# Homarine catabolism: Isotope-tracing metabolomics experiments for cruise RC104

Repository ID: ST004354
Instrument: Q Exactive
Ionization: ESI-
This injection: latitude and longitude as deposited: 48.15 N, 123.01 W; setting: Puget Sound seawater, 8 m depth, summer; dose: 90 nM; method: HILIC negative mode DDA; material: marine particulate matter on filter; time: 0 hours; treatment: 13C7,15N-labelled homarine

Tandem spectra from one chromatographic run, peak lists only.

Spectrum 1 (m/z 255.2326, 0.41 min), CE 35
255.233,100

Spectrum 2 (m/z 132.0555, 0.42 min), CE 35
132.056,100 105.045,28 104.140,3 104.008,4 93.000,8 91.029,94 81.045,17 77.013,8 67.029,66 65.013,15 64.018,5 54.953,3 51.082,3 50.002,5

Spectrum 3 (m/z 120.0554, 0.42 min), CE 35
120.056,100 115.897,1 105.032,2 93.034,1 79.029,4 68.983,1 65.013,3 61.987,3

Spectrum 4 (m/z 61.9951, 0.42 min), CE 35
61.995,17 61.987,100

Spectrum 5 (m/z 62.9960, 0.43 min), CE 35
62.996,100

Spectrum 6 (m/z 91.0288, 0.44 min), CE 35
91.029,100 75.961,3 74.990,31 65.013,3 64.018,5 64.005,1 59.966,4 53.085,1 50.002,29

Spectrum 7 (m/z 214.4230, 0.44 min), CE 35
158.007,20 150.119,6 149.115,6 148.112,58 146.096,36 142.996,39 138.038,21 93.053,3 93.033,5 92.049,30 66.965,100 65.957,51 64.969,13 63.961,6

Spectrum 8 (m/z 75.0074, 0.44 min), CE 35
75.008,100 72.436,4 72.433,3 69.442,4 61.696,4 59.966,18

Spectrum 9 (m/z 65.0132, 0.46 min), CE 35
65.013,100 64.969,1 64.005,3

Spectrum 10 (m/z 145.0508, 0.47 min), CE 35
145.051,38 120.873,5 118.040,100 115.080,5 100.925,9 99.080,6 82.034,5 77.013,11 74.963,6 71.091,4 55.014,5

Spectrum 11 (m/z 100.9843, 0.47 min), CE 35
74.993,30 60.992,41 58.029,47 56.995,100

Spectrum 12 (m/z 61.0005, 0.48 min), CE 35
60.992,100
